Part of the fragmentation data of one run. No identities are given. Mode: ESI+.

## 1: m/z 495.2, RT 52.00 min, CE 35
213.2,96 / 237.3,149 / 271.1,62 / 285.0,56 / 307.2,301 /
314.3,106 / 327.3,72 / 337.2,51 / 353.0,96 / 397.6,477 /
403.8,66 / 407.2,145 / 415.6,54 / 444.8,140 / 449.3,63 /
450.3,205 / 451.1,405 / 452.5,139 / 454.9,85 / 458.4,327 /
459.3,137 / 460.6,179 / 465.2,89 / 468.3,124 / 469.3,76 /
477.2,1000 / 478.0,113 / 486.0,76

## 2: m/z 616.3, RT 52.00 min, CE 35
333.0,54 / 350.9,47 / 377.1,23 / 394.5,26 / 395.1,27 /
562.9,38 / 580.7,58 / 598.9,1000

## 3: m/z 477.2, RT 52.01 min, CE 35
147.1,63 / 159.1,94 / 170.1,136 / 199.2,190 / 239.4,88 /
248.7,82 / 271.0,123 / 275.4,100 / 289.3,125 / 315.3,157 /
323.6,85 / 324.6,65 / 336.4,92 / 357.1,216 / 374.9,63 /
377.3,109 / 390.8,63 / 400.1,117 / 401.6,109 / 415.5,66 /
416.5,112 / 423.5,133 / 431.2,173 / 433.4,279 / 441.0,395 /
442.0,69 / 450.3,138 / 459.0,1000

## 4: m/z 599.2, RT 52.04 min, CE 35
187.1,235 / 231.0,21 / 333.1,1000 / 350.4,137 / 351.1,397 /
358.6,24 / 377.1,272 / 381.2,27 / 394.5,169 / 395.2,771 /
399.0,130 / 412.7,149 / 413.3,43 / 416.8,104 / 418.6,25 /
434.9,29 / 527.3,20 / 538.3,28 / 544.8,32 / 555.3,23 /
562.9,330 / 580.9,598

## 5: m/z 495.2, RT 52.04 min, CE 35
147.0,122 / 221.1,471 / 244.9,338 / 264.8,123 / 287.7,148 /
315.0,182 / 325.1,136 / 344.3,134 / 355.4,124 / 366.3,135 /
375.0,152 / 377.2,172 / 385.8,153 / 390.7,162 / 391.4,336 /
401.1,206 / 423.1,112 / 437.3,125 / 442.1,137 / 448.9,271 /
451.2,1000 / 460.1,136 / 463.3,152 / 466.9,188 / 472.9,333 /
477.3,867 / 486.2,425 / 495.0,188

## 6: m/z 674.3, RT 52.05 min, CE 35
264.0,54 / 283.0,63 / 311.2,105 / 329.0,59 / 356.8,89 /
374.9,348 / 413.2,79 / 430.8,147 / 440.7,366 / 449.0,71 /
458.3,123 / 459.1,95 / 476.8,1000 / 493.4,134 / 494.2,279 /
494.9,776 / 522.0,55 / 527.2,57 / 545.3,96 / 548.3,45 /
573.7,61 / 581.3,49 / 618.3,56 / 632.8,44 / 640.5,86 /
642.0,51 / 656.3,376 / 657.0,69

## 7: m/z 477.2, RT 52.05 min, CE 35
194.3,260 / 202.7,197 / 228.8,113 / 250.8,407 / 261.3,115 /
269.2,237 / 271.1,320 / 279.6,224 / 310.3,507 / 311.2,502 /
326.3,149 / 339.5,370 / 343.3,133 / 345.1,282 / 357.1,423 /
374.2,278 / 391.0,217 / 395.7,360 / 401.8,260 / 411.2,332 /
412.2,296 / 421.1,121 / 430.6,168 / 441.0,984 / 457.1,139 /
458.9,1000 / 459.7,282 / 460.4,229

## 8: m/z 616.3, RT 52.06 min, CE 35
333.1,59 / 350.9,62 / 377.0,29 / 395.0,61 / 399.1,27 /
412.8,44 / 434.8,22 / 563.0,77 / 580.7,81 / 598.3,39 /
599.0,1000

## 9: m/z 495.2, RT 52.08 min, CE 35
145.2,156 / 283.1,199 / 313.9,104 / 333.1,271 / 337.2,317 /
338.1,179 / 347.3,621 / 351.1,75 / 354.5,182 / 355.6,148 /
367.1,105 / 375.0,225 / 392.5,67 / 430.9,446 / 433.6,500 /
437.1,121 / 449.1,261 / 449.9,128 / 451.2,532 / 454.2,254 /
458.9,240 / 467.0,179 / 468.5,187 / 477.0,1000 / 477.6,196 /
478.6,460 / 490.1,438

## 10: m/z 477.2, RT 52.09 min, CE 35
155.0,78 / 158.0,50 / 205.1,168 / 237.0,59 / 267.2,118 /
277.6,52 / 283.2,109 / 297.2,59 / 313.5,102 / 342.9,112 /
353.0,145 / 357.1,246 / 379.8,246 / 388.8,93 / 395.2,114 /
399.3,107 / 402.0,98 / 412.6,50 / 423.0,69 / 424.6,93 /
427.9,97 / 430.2,65 / 440.6,355 / 458.6,171 / 459.3,1000 /
460.4,201 / 464.8,147 / 467.5,123

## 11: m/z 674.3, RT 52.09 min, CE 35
243.9,42 / 255.2,38 / 283.0,54 / 311.1,45 / 339.1,27 /
349.4,41 / 357.3,62 / 374.9,135 / 392.9,77 / 413.0,75 /
430.6,96 / 440.9,294 / 458.2,88 / 459.0,140 / 476.0,104 /
476.8,660 / 478.6,27 / 493.8,378 / 494.8,1000 / 512.4,28 /
611.3,29 / 617.5,36 / 629.2,52 / 630.4,57 / 639.4,26 /
641.4,116 / 655.4,44 / 656.2,155

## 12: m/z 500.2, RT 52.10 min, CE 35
176.0,80 / 250.1,420 / 263.1,121 / 314.3,148 / 323.0,233 /
334.7,342 / 337.5,66 / 340.3,93 / 375.4,100 / 396.2,93 /
397.4,114 / 419.2,98 / 428.6,341 / 439.3,328 / 447.4,192 /
448.5,220 / 455.1,59 / 456.1,1000 / 457.1,73 / 464.3,249 /
465.2,167 / 477.1,219 / 482.3,511 / 483.0,86

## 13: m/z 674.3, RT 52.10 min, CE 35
311.0,81 / 312.2,109 / 358.0,134 / 375.0,188 / 394.1,92 /
411.4,119 / 431.1,67 / 441.1,129 / 441.7,238 / 459.6,250 /
469.4,112 / 473.2,89 / 476.9,394 / 478.0,1000 / 481.9,62 /
494.8,322 / 495.9,557 / 504.1,117 / 525.4,225 / 545.3,175 /
546.1,102 / 573.1,176 / 585.3,61 / 593.7,105 / 615.3,86 /
639.4,137 / 643.1,75 / 657.2,666

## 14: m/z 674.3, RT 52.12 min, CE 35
283.0,66 / 311.0,30 / 329.0,42 / 356.9,77 / 375.1,179 /
393.1,161 / 412.8,83 / 430.9,111 / 440.7,345 / 458.3,57 /
459.1,223 / 474.8,32 / 476.7,1000 / 477.4,42 / 493.5,44 /
494.2,429 / 494.9,746 / 529.0,39 / 572.0,21 / 597.0,32 /
599.5,30 / 608.8,32 / 613.4,37 / 641.5,162 / 642.4,34 /
647.8,21 / 655.6,95 / 656.4,151

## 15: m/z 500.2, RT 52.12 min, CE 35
191.3,78 / 215.1,50 / 235.0,98 / 252.2,67 / 268.0,72 /
275.3,256 / 292.0,100 / 311.3,50 / 318.0,123 / 324.0,110 /
329.2,219 / 339.0,92 / 340.4,61 / 357.4,189 / 362.2,95 /
399.8,229 / 412.5,178 / 425.1,50 / 438.6,98 / 439.3,232 /
440.5,651 / 441.5,61 / 451.4,175 / 456.3,1000 / 482.0,503 /
482.7,147 / 483.7,177 / 490.9,282

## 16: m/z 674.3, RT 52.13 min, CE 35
328.9,72 / 375.0,40 / 376.1,343 / 440.9,173 / 441.8,299 /
458.9,53 / 459.9,113 / 469.1,72 / 476.7,196 / 477.8,1000 /
480.5,75 / 482.9,46 / 492.3,41 / 494.2,69 / 495.2,378 /
495.9,631 / 541.9,96 / 545.1,87 / 546.0,138 / 586.2,60 /
593.8,109 / 609.2,44 / 625.1,73 / 628.7,55 / 631.2,59 /
642.3,56 / 643.2,165 / 657.2,573

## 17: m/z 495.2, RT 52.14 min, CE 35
166.5,119 / 242.4,132 / 288.0,203 / 289.4,298 / 314.9,197 /
332.3,89 / 334.0,331 / 340.1,102 / 347.1,188 / 386.9,96 /
391.3,187 / 394.6,200 / 411.0,109 / 420.2,128 / 426.3,122 /
428.0,158 / 450.8,301 / 452.0,1000 / 453.1,193 / 454.1,145 /
460.5,89 / 464.3,197 / 476.4,215 / 477.4,277 / 478.2,594 /
479.1,903 / 482.2,241 / 487.6,393

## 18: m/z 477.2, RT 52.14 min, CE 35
141.0,28 / 175.1,47 / 197.3,34 / 235.1,246 / 253.2,56 /
278.8,78 / 285.4,27 / 289.2,34 / 309.0,36 / 321.2,42 /
323.1,27 / 328.6,33 / 337.1,29 / 339.1,1000 / 345.0,28 /
357.0,161 / 360.2,32 / 414.8,85 / 418.6,52 / 425.1,25 /
431.7,36 / 440.6,42 / 441.9,199 / 442.8,784 / 443.6,87 /
447.2,40 / 460.3,374 / 461.0,591

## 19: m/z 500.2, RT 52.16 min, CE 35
169.2,151 / 175.0,165 / 191.1,399 / 194.2,223 / 221.9,106 /
233.2,142 / 235.4,205 / 283.1,201 / 307.1,112 / 313.1,106 /
357.2,131 / 359.7,187 / 365.2,639 / 369.7,220 / 401.0,439 /
410.2,411 / 431.4,160 / 438.1,756 / 449.1,1000 / 456.2,923 /
457.1,105 / 464.3,213 / 468.2,169 / 472.2,180 / 481.4,265 /
482.9,777 / 486.4,337 / 491.2,265

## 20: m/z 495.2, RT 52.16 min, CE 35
177.1,217 / 182.2,55 / 193.1,114 / 273.0,283 / 311.4,125 /
316.1,175 / 321.0,154 / 329.3,110 / 331.2,64 / 347.3,67 /
348.1,106 / 356.1,231 / 383.9,116 / 392.3,78 / 421.1,79 /
432.3,107 / 437.8,110 / 439.5,209 / 442.1,168 / 450.2,155 /
451.8,205 / 453.2,83 / 458.6,161 / 464.2,94 / 478.3,1000 /
479.2,199 / 486.7,274 / 487.3,475

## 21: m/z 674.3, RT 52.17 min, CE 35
301.3,64 / 350.5,61 / 358.0,67 / 376.1,293 / 393.4,146 /
394.3,75 / 411.5,70 / 441.0,113 / 441.8,264 / 459.6,283 /
476.6,225 / 477.5,529 / 478.1,153 / 494.3,106 / 495.8,1000 /
503.0,119 / 527.2,52 / 529.0,122 / 573.4,76 / 584.1,91 /
631.4,48 / 643.1,125 / 645.0,98 / 647.4,73 / 652.3,84 /
656.7,77 / 657.4,496 / 659.2,49

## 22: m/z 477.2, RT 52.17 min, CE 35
204.7,31 / 234.9,263 / 255.2,48 / 280.0,40 / 289.0,30 /
295.0,29 / 321.0,36 / 335.1,24 / 339.0,962 / 341.1,29 /
353.2,41 / 357.0,205 / 358.0,117 / 371.0,23 / 378.4,21 /
379.3,31 / 392.3,28 / 398.4,30 / 407.4,26 / 414.1,23 /
433.4,56 / 442.1,289 / 442.8,1000 / 443.6,35 / 454.8,24 /
460.0,328 / 461.0,800 / 476.9,22

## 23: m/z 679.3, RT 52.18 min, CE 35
481.3,57 / 499.3,334 / 517.2,1000 / 647.2,22 / 661.2,63

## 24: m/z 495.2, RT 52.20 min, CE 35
173.0,158 / 179.1,162 / 189.2,353 / 190.2,152 / 227.1,79 /
234.2,94 / 282.8,73 / 332.8,130 / 337.2,106 / 340.6,94 /
346.6,129 / 361.2,121 / 372.8,209 / 381.4,126 / 392.4,100 /
414.0,239 / 415.4,116 / 429.1,208 / 453.4,228 / 457.3,89 /
461.0,136 / 464.2,658 / 468.1,105 / 469.4,169 / 473.3,174 /
478.2,1000 / 478.8,579 / 485.6,119

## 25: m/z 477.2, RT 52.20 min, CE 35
166.8,43 / 173.1,58 / 181.1,30 / 222.2,30 / 235.1,322 /
255.1,48 / 286.3,52 / 301.0,34 / 316.2,53 / 321.0,117 /
326.9,169 / 339.0,783 / 353.1,119 / 357.0,116 / 379.1,63 /
387.1,59 / 396.0,50 / 406.2,25 / 415.3,54 / 433.1,38 /
434.4,150 / 436.8,29 / 441.6,111 / 442.7,1000 / 459.5,161 /
460.5,960 / 461.2,384 / 463.6,88

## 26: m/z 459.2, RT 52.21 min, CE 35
133.0,98 / 187.0,226 / 221.3,156 / 263.1,101 / 297.5,94 /
309.4,604 / 310.5,209 / 311.2,247 / 312.2,105 / 325.0,94 /
327.1,101 / 332.9,245 / 335.3,134 / 339.1,221 / 357.0,348 /
367.2,207 / 379.3,148 / 385.0,129 / 387.3,129 / 390.5,103 /
396.0,93 / 399.0,383 / 411.3,107 / 413.2,176 / 415.3,147 /
427.3,232 / 440.9,1000 / 441.7,300

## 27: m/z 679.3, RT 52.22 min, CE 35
481.2,46 / 499.3,270 / 517.3,1000 / 661.1,74

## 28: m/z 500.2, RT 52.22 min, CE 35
156.4,162 / 159.2,309 / 195.0,150 / 199.2,144 / 234.6,95 /
235.3,358 / 259.4,116 / 277.0,123 / 281.0,161 / 291.3,84 /
295.0,84 / 313.1,189 / 323.3,243 / 327.3,135 / 329.0,256 /
392.6,351 / 413.0,113 / 419.4,226 / 425.2,152 / 427.3,155 /
430.2,116 / 454.7,647 / 457.1,197 / 465.4,291 / 471.9,191 /
473.3,84 / 482.3,247 / 483.3,1000

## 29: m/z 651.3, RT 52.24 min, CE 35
436.3,74 / 480.0,31 / 494.2,158 / 575.4,34 / 601.1,43 /
619.3,1000 / 633.1,33

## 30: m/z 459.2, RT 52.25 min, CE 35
183.0,100 / 209.3,215 / 235.0,188 / 251.1,130 / 287.2,118 /
307.1,93 / 308.2,145 / 309.5,457 / 310.9,262 / 323.3,105 /
325.1,85 / 326.6,79 / 337.3,173 / 345.3,138 / 351.5,180 /
357.0,327 / 369.2,188 / 385.9,97 / 411.1,207 / 413.4,91 /
414.3,196 / 415.4,115 / 417.5,93 / 422.4,160 / 427.2,292 /
441.2,1000 / 441.9,89 / 450.3,292

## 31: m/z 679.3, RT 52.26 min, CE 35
481.1,30 / 499.3,279 / 517.2,1000 / 647.2,63 / 661.2,99

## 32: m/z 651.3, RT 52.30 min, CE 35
436.2,77 / 462.2,22 / 480.1,43 / 494.2,112 / 601.1,54 /
619.2,1000 / 633.2,22

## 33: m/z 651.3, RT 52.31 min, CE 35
436.3,28 / 437.2,61 / 481.1,36 / 494.3,33 / 495.2,105 /
576.2,20 / 602.3,49 / 616.2,33 / 619.7,179 / 620.3,1000 /
634.2,27

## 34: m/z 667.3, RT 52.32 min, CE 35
286.2,73 / 303.1,68 / 315.0,55 / 339.3,67 / 353.3,56 /
440.3,53 / 450.2,76 / 465.6,71 / 466.3,99 / 486.0,83 /
496.1,73 / 498.1,72 / 505.3,186 / 510.1,959 / 514.3,90 /
534.2,70 / 576.9,93 / 581.8,69 / 591.4,134 / 595.9,56 /
599.1,223 / 617.3,132 / 621.2,78 / 626.7,52 / 629.8,98 /
631.1,716 / 635.3,889 / 649.2,1000

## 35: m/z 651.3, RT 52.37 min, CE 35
436.2,75 / 462.1,21 / 480.1,50 / 494.1,132 / 575.2,20 /
601.2,67 / 619.2,1000 / 633.1,20

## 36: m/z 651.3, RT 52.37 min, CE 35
437.2,52 / 481.0,37 / 494.4,33 / 495.2,76 / 576.1,22 /
602.2,60 / 620.2,1000

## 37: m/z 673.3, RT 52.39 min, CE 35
597.4,35 / 641.2,1000

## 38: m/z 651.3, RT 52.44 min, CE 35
437.2,41 / 481.0,34 / 494.2,42 / 495.2,88 / 602.3,56 /
620.2,1000 / 634.2,26

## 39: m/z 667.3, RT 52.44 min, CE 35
269.0,30 / 285.2,40 / 287.1,29 / 302.6,43 / 313.5,39 /
337.1,27 / 339.0,105 / 347.4,28 / 355.2,34 / 428.9,37 /
433.3,26 / 445.3,45 / 478.3,177 / 496.0,135 / 498.0,183 /
504.7,45 / 510.3,264 / 575.0,44 / 576.9,140 / 599.3,120 /
613.1,79 / 617.2,192 / 618.4,69 / 622.0,25 / 631.1,703 /
632.4,26 / 635.2,1000 / 649.1,714

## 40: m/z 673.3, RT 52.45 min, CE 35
458.3,29 / 597.3,24 / 641.3,1000

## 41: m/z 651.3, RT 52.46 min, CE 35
437.2,31 / 438.2,48 / 481.1,23 / 482.2,28 / 494.6,20 /
495.9,94 / 577.4,30 / 603.3,58 / 617.0,27 / 619.2,32 /
621.2,1000 / 635.0,58

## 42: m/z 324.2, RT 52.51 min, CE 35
212.0,34 / 268.1,1000

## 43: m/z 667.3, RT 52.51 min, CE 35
255.9,48 / 301.0,121 / 303.1,99 / 339.3,88 / 351.4,50 /
401.6,81 / 424.4,68 / 440.3,59 / 452.2,98 / 476.4,54 /
478.5,112 / 480.6,75 / 481.4,67 / 495.8,130 / 510.1,720 /
510.7,89 / 571.1,111 / 573.0,47 / 575.3,111 / 591.3,86 /
599.3,221 / 607.0,57 / 613.1,75 / 617.4,153 / 631.2,784 /
635.2,1000 / 648.6,106 / 649.2,707

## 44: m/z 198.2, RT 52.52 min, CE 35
66.8,190 / 68.9,410 / 70.9,109 / 71.9,238 / 78.8,212 /
80.9,414 / 82.9,804 / 84.9,92 / 86.0,157 / 92.9,479 /
94.9,537 / 96.8,1000 / 100.0,312 / 106.9,643 / 108.9,145 /
110.8,395 / 113.9,367 / 120.9,567 / 124.0,106 / 124.9,166 /
128.0,274 / 136.0,139 / 139.1,93 / 142.0,111 / 156.0,99 /
156.9,97 / 163.0,160 / 180.1,490

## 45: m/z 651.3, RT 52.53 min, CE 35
437.2,22 / 438.5,29 / 495.2,43 / 496.2,131 / 522.8,21 /
603.3,61 / 609.2,48 / 617.2,35 / 619.9,66 / 621.2,1000 /
635.0,58

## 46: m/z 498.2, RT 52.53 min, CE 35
167.0,28 / 179.7,48 / 192.1,38 / 289.1,51 / 305.1,53 /
317.1,963 / 345.1,172 / 347.2,49 / 373.1,1000 / 470.2,577 /
470.9,39 / 479.8,47 / 480.7,69

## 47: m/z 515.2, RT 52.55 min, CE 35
165.0,133 / 215.0,83 / 303.2,283 / 307.9,69 / 323.4,122 /
347.1,174 / 353.5,268 / 361.2,99 / 369.3,211 / 373.8,261 /
383.2,213 / 385.3,350 / 395.1,389 / 425.3,339 / 428.9,209 /
430.6,206 / 432.9,125 / 437.1,333 / 456.7,219 / 469.2,321 /
471.3,353 / 475.9,266 / 479.1,157 / 487.7,1000 / 495.4,242 /
496.8,499 / 497.6,900 / 514.9,84

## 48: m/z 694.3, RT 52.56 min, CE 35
263.3,138 / 283.3,261 / 302.1,435 / 310.9,159 / 379.2,128 /
408.1,354 / 451.2,526 / 496.7,411 / 510.3,196 / 514.8,309 /
522.2,256 / 524.1,129 / 530.5,576 / 532.4,361 / 536.0,257 /
582.2,185 / 631.0,964 / 632.2,169 / 635.3,154 / 645.2,615 /
646.3,236 / 649.4,328 / 650.2,108 / 657.9,349 / 662.2,523 /
667.2,328 / 676.2,1000 / 676.8,225

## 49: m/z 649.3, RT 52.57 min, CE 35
494.3,52 / 508.2,24 / 526.2,43 / 599.1,154 / 617.2,240 /
631.1,1000

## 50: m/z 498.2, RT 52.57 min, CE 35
166.1,62 / 194.2,21 / 299.4,25 / 304.6,29 / 305.3,26 /
317.2,742 / 345.2,98 / 373.2,1000 / 462.2,20 / 466.3,59 /
470.2,364 / 480.2,123 / 481.1,46 / 489.2,35

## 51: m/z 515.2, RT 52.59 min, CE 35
155.2,330 / 165.0,113 / 196.8,167 / 249.1,241 / 272.1,393 /
308.3,179 / 321.0,97 / 325.5,138 / 340.6,107 / 346.1,192 /
353.2,324 / 360.7,241 / 366.2,93 / 386.3,251 / 389.2,86 /
407.5,86 / 422.1,164 / 431.5,81 / 444.9,82 / 454.3,79 /
461.9,214 / 470.9,247 / 478.0,199 / 480.0,231 / 483.4,83 /
497.0,1000 / 498.0,233 / 506.8,402

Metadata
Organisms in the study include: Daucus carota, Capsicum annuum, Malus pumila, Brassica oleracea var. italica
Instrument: LTQ-FT (Thermo Fisher Scientific)
This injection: isolate: KDRI2022_SE62_KP014; tissue: fruit; organism: Cucurbita maxima
Study: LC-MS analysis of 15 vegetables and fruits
